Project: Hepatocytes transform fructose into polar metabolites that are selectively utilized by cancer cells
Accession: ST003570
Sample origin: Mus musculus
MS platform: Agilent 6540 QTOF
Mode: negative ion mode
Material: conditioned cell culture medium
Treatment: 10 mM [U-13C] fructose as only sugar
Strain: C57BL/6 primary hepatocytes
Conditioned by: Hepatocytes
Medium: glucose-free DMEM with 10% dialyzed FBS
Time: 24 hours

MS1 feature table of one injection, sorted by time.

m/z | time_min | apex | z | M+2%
128.039 | 14.64 | 7.3e2 | - | -
160.946 | 14.64 | 7.1e2 | - | -
328.910 | 14.66 | 1.3e3 | - | -
448.897 | 14.66 | 1.1e3 | - | -
438.972 | 14.66 | 1.1e3 | - | -
230.991 | 14.66 | 1.0e3 | - | -
528.895 | 14.66 | 7.4e2 | - | -
98.965 | 14.66 | 5.7e2 | - | -
430.296 | 14.67 | 1.3e3 | - | -
346.820 | 14.67 | 9.1e2 | - | -
111.007 | 14.67 | 8.6e2 | - | -
125.904 | 14.67 | 8.5e2 | - | -
104.002 | 14.67 | 6.2e2 | - | -
274.885 | 14.69 | 2.1e3 | - | -
194.990 | 14.69 | 1.3e3 | - | -
117.017 | 14.69 | 1.1e3 | - | -
253.999 | 14.69 | 6.7e2 | - | -
280.991 | 14.71 | 1.1e3 | - | -
149.010 | 14.71 | 1.0e3 | - | -
683.274 | 14.71 | 8.3e2 | - | -
226.991 | 14.71 | 5.8e2 | - | -
194.931 | 14.74 | 1.7e3 | - | -
514.944 | 14.76 | 6.2e2 | - | -
357.030 | 14.77 | 1.5e3 | - | -
590.825 | 14.77 | 1.5e3 | - | -
283.271 | 14.77 | 8.7e2 | - | -
414.858 | 14.77 | 8.5e2 | - | -
240.999 | 14.79 | 1.1e3 | - | -
245.883 | 14.79 | 1.0e3 | - | -
283.268 | 14.81 | 9.7e2 | - | -
348.873 | 14.81 | 7.3e2 | - | -
118.999 | 14.81 | 6.7e2 | - | -
488.964 | 14.81 | 6.2e2 | - | -
315.853 | 14.81 | 6.2e2 | - | -
724.837 | 14.82 | 1.4e3 | - | -
448.894 | 14.82 | 1.2e3 | - | -
982.007 | 14.82 | 7.8e2 | - | -
112.987 | 14.82 | 6.9e2 | - | -
290.994 | 14.82 | 6.4e2 | - | -
352.313 | 14.82 | 5.7e2 | - | -
